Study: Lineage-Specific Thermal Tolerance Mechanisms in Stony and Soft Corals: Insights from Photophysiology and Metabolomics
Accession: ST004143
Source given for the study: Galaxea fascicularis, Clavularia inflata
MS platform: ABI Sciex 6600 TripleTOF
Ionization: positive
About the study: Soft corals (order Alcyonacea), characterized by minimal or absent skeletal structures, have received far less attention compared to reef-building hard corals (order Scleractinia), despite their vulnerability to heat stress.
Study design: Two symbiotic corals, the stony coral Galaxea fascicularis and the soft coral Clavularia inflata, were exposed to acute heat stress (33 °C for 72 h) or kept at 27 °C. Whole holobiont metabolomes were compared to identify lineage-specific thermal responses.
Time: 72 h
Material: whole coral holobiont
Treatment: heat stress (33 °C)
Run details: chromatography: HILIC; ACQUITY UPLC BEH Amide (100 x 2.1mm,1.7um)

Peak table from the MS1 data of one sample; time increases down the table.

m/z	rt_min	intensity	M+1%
417.278	0.61	8.8e6	-
645.340	0.61	8.4e6	-
468.406	0.61	7.1e6	-
391.263	0.61	7.1e6	-
203.143	0.61	6.0e6	-
660.436	0.61	5.3e6	-
343.242	0.61	4.9e6	-
320.257	0.61	4.9e6	-
365.247	0.61	4.7e6	-
351.232	0.61	4.5e6	-
179.107	0.61	4.3e6	-
333.221	0.61	4.0e6	-
619.433	0.61	3.9e6	-
294.242	0.61	3.5e6	-
545.377	0.61	3.0e6	-
421.310	0.62	1.3e7	-
296.222	0.62	1.2e7	-
396.289	0.62	1.0e7	-
628.364	0.62	8.1e6	-
95.049	0.62	8.0e6	-
611.337	0.62	6.3e6	-
377.248	0.62	4.8e6	-
353.247	0.62	4.4e6	-
585.321	0.62	3.2e6	-
456.347	0.63	1.0e7	-
427.321	0.63	9.3e6	-
424.286	0.63	9.2e6	-
347.237	0.63	9.1e6	-
411.326	0.63	8.4e6	-
429.373	0.63	7.4e6	-
471.309	0.63	7.1e6	-
413.342	0.63	6.5e6	-
329.226	0.63	6.3e6	-
629.420	0.63	5.8e6	-
489.319	0.63	5.2e6	-
314.211	0.63	2.8e6	-
206.154	0.64	1.2e7	-
470.418	0.64	1.2e7	-
355.263	0.64	1.0e7	-
477.357	0.64	9.8e6	-
456.404	0.64	8.1e6	-
448.270	0.64	6.5e6	-
307.263	0.64	5.4e6	-
405.315	0.64	5.1e6	-
611.286	0.64	5.0e6	-
271.144	0.64	4.5e6	-
410.327	0.64	4.2e6	-
214.159	0.64	4.1e6	-
371.258	0.64	3.5e6	-
191.143	0.64	3.3e6	-
319.227	0.66	1.2e7	-
293.211	0.66	1.2e7	-
168.066	0.66	1.2e7	-
259.206	0.66	1.2e7	-
378.265	0.66	1.2e7	-
257.190	0.66	1.1e7	-
179.143	0.66	1.1e7	-
442.388	0.66	9.7e6	-
376.248	0.66	9.5e6	-
305.211	0.66	9.2e6	-
239.179	0.66	9.0e6	-
378.166	0.66	8.1e6	-
321.279	0.66	7.6e6	-
355.248	0.66	7.5e6	-
307.227	0.66	7.3e6	-
342.243	0.66	5.8e6	-
138.055	0.66	5.6e6	-
445.333	0.66	5.1e6	-
277.216	0.66	5.1e6	-
438.336	0.66	5.0e6	-
345.242	0.66	4.9e6	-
426.322	0.66	4.9e6	-
397.294	0.66	4.8e6	-
231.174	0.66	4.6e6	-
275.201	0.66	4.1e6	-
381.263	0.66	4.1e6	-
425.305	0.66	3.9e6	-
163.148	0.66	3.9e6	-
357.279	0.66	3.8e6	-
305.248	0.66	3.4e6	-
394.260	0.66	2.7e6	-
250.180	0.67	1.2e7	-
590.428	0.67	1.2e7	45
429.275	0.67	8.6e6	-
313.274	0.67	7.9e6	-
605.421	0.67	6.4e6	-
316.227	0.67	5.6e6	-
613.482	0.67	5.5e6	-
734.593	0.67	5.2e6	-
332.257	0.67	4.9e6	-
589.427	0.67	4.8e6	-
390.264	0.67	4.4e6	-
732.578	0.67	3.3e6	-
207.174	0.67	2.6e6	-
181.097	0.68	3.0e6	-
554.493	0.69	1.2e7	-
573.508	0.69	1.1e7	-
612.408	0.69	5.1e6	-
774.549	0.69	4.8e6	-
451.234	0.69	4.6e6	-
